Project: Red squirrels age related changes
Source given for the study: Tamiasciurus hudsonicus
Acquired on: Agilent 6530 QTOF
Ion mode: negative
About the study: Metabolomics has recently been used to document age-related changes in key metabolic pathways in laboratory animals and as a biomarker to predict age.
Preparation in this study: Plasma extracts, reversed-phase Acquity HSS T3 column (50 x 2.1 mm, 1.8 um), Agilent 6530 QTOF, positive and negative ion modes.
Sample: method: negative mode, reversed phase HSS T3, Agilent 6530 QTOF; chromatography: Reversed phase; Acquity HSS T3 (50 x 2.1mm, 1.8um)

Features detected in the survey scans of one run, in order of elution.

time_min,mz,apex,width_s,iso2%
1.88,219.003,1.4e3,10,-
1.88,187.026,2.9e3,16,-
1.88,601.331,1.9e3,4,-
1.88,272.056,1.8e3,8,-
1.89,322.882,3.5e3,8,-
1.89,344.075,3.1e3,3,-
1.89,285.983,1.8e3,9,-
1.90,279.993,3.9e3,8,-
1.90,320.885,3.7e3,8,-
1.90,312.102,2.7e3,5,-
1.90,410.993,2.6e3,7,-
1.90,401.036,2.1e3,7,-
1.90,284.909,1.7e3,7,-
1.90,345.072,1.7e3,6,-
1.90,374.052,1.6e3,7,-
1.90,526.109,1.4e3,5,-
1.91,219.999,5.0e3,8,-
1.91,182.045,4.5e3,7,-
1.91,340.106,3.0e3,7,-
1.91,411.060,2.9e3,5,-
1.91,256.031,2.8e3,6,-
1.91,290.001,2.1e3,8,-
1.92,198.017,5.2e3,7,-
1.93,296.018,2.7e3,8,-
1.93,412.990,1.4e3,7,-
1.93,287.914,2.6e3,10,-
1.99,157.009,1.9e3,12,-
2.00,208.975,1.5e3,16,-
2.03,102.957,1.5e3,30,-
2.06,204.981,4.5e3,8,-
2.07,463.231,4.5e3,5,-
2.08,293.061,1.7e3,4,-
2.10,201.124,2.2e3,6,-
2.12,131.035,4.6e3,4,-
2.12,911.887,4.4e3,3,-
2.12,164.836,3.2e3,65,-
2.13,245.113,3.3e3,7,-
2.13,922.875,1.5e3,4,-
2.13,141.016,1.8e3,6,-
2.14,187.108,1.7e3,11,-
2.14,305.056,1.6e3,7,-
2.14,157.011,1.5e3,22,-
2.15,492.234,4.6e3,5,38
2.15,524.245,2.0e3,6,-
2.15,514.217,1.5e3,6,-
2.16,248.975,1.5e3,10,-
2.17,177.026,2.1e3,11,-
2.21,246.007,3.9e3,13,-
2.23,207.076,4.2e3,9,-
2.23,293.058,2.7e3,15,-
2.24,222.029,2.9e3,8,-
2.24,190.051,2.0e3,9,-
2.24,303.082,1.7e3,13,-
2.24,164.035,1.6e3,14,-
2.25,181.037,5.6e3,5,-
2.27,197.808,1.5e3,16,-
2.28,384.045,1.9e3,5,-
2.28,394.076,1.7e3,7,-
2.28,833.831,1.7e3,4,-
2.29,257.819,3.7e3,19,-
2.29,255.822,3.5e3,46,-
2.29,259.815,1.4e3,11,-
2.30,348.070,2.1e3,5,-
2.31,160.842,1.1e4,64,-
2.31,162.839,9.7e3,65,-
2.33,365.133,1.9e3,13,-
2.34,183.027,4.6e3,14,-
2.34,172.999,2.7e3,15,-
2.34,205.839,1.5e3,18,-
2.41,190.928,1.5e3,31,-
2.43,277.085,1.8e3,4,-
2.43,164.938,1.8e3,7,-
2.47,185.042,1.7e3,6,-
2.48,275.056,3.6e3,4,-
2.49,215.032,5.8e3,9,-
2.50,291.941,2.7e3,8,-
2.50,217.029,2.1e3,9,-
2.51,289.945,3.7e3,9,-
2.51,147.053,2.3e3,4,-
2.52,293.055,4.6e3,6,-
2.52,425.215,3.9e3,5,-
2.52,461.192,2.8e3,6,42
2.53,295.049,2.3e3,5,-
2.53,419.047,1.6e3,7,-
2.53,292.086,1.4e3,17,-
2.54,245.114,7.4e3,4,-
2.55,131.035,3.8e3,9,-
2.56,419.119,3.4e3,8,-
2.56,200.048,2.9e3,8,-
2.56,147.046,2.7e3,4,-
2.56,413.103,2.2e3,7,-
2.56,290.015,2.0e3,9,-
2.56,329.150,1.8e3,6,-
2.56,233.013,1.8e3,5,-
2.57,222.030,9.2e3,9,37
2.57,564.193,4.7e3,6,8
2.57,260.060,4.6e3,8,-
2.57,683.266,4.0e3,6,13
2.57,445.119,2.5e3,7,-
2.57,344.133,2.4e3,9,-
2.57,217.119,2.0e3,5,-
2.57,340.140,1.6e3,7,-
2.58,300.046,3.1e3,9,-
2.58,294.031,2.6e3,9,-
2.58,284.013,1.9e3,9,-
2.58,87.045,1.8e3,8,-
2.58,538.193,1.4e3,7,-
2.58,343.067,2.2e3,4,-
2.58,59.015,1.7e3,5,-
2.58,355.037,1.5e3,7,-
2.58,304.116,1.5e3,7,-
2.59,237.067,1.9e3,9,-
2.59,204.982,1.6e3,12,-
2.59,109.029,1.5e3,7,-
2.60,185.043,1.7e3,5,-
2.62,141.017,1.7e3,5,-
2.64,129.019,1.6e3,6,-
2.64,473.236,1.5e3,7,-
2.66,165.042,5.0e3,5,-
2.67,217.065,5.6e3,5,-
2.68,219.076,2.2e3,9,67
2.68,178.977,1.8e3,12,-
2.70,698.323,2.8e3,4,-
2.72,217.117,1.9e3,3,-
2.79,464.215,6.8e3,6,-
2.80,486.197,1.6e3,8,-
2.82,190.927,1.8e3,21,-
2.83,168.030,2.3e3,5,-
2.87,164.939,1.5e3,16,-
2.88,131.035,1.7e3,7,-
2.88,309.109,1.9e3,5,-
2.93,227.997,1.6e3,9,-
2.95,598.320,2.8e3,4,-
2.96,174.956,4.9e3,29,-
2.97,180.972,1.4e3,37,-
2.98,295.957,1.8e3,6,-
3.07,164.934,1.6e3,4,-
3.08,844.418,1.6e3,5,-
3.10,117.056,9.0e3,12,-
3.10,185.043,2.4e3,11,-
3.10,194.046,2.1e3,4,-
3.12,240.979,4.8e3,7,-
3.13,368.973,2.7e3,5,-
3.13,150.055,1.8e3,8,-
3.13,205.839,1.6e3,48,-
3.14,255.822,2.8e3,45,-
3.14,260.023,2.7e3,16,-
3.14,230.951,2.4e3,8,-
3.15,257.819,2.7e3,45,-
3.15,225.085,2.0e3,4,-
3.20,207.836,1.5e3,49,-
3.23,180.973,1.6e3,26,-
3.26,178.977,2.0e3,44,-
3.27,190.928,1.6e3,46,-
3.29,356.098,2.5e3,5,-
3.32,215.033,1.7e3,13,-
3.33,471.295,2.8e3,5,-
3.34,164.932,1.7e3,15,-
3.39,218.103,4.7e3,5,-
3.42,279.990,6.6e3,6,9
3.43,446.993,2.8e3,5,15
3.44,162.839,8.1e3,57,-
3.44,269.961,3.5e3,6,-
3.44,164.835,2.9e3,21,-
3.44,176.038,2.0e3,4,-
3.45,241.920,1.8e3,10,-
3.47,352.047,2.5e3,9,-
3.49,890.352,2.1e3,4,-
3.49,868.370,9.7e3,4,15
3.49,218.996,3.7e3,7,-
3.49,242.933,2.0e3,8,-
3.50,370.078,2.4e3,8,-
3.52,124.040,2.0e3,5,-
3.58,175.013,4.9e3,12,-
3.58,177.012,1.7e3,11,-
3.59,185.043,7.4e3,13,-
3.59,257.100,3.8e3,11,-
3.61,235.118,1.6e3,4,-
3.62,343.128,5.1e3,4,52
3.62,71.051,2.9e3,12,-
3.62,253.118,2.5e3,3,-
3.63,265.132,2.0e3,6,-
3.63,333.038,1.5e3,5,-
3.64,229.155,9.7e3,5,-
3.65,438.075,1.9e3,7,-
3.66,207.077,2.1e3,5,-
3.67,344.998,1.5e3,12,-
3.68,145.050,6.6e3,5,-
3.68,433.145,6.2e3,6,-
3.68,489.110,2.8e3,7,-
3.68,655.224,2.6e3,5,-
3.68,221.093,2.3e3,7,-
3.68,265.034,2.2e3,8,-
3.68,249.087,2.1e3,7,53
3.69,243.051,4.2e3,7,-
3.69,299.071,3.8e3,9,-
3.69,657.221,3.4e3,6,64
3.69,841.305,2.9e3,5,75
3.69,491.117,2.7e3,6,58
3.69,499.133,2.1e3,7,27
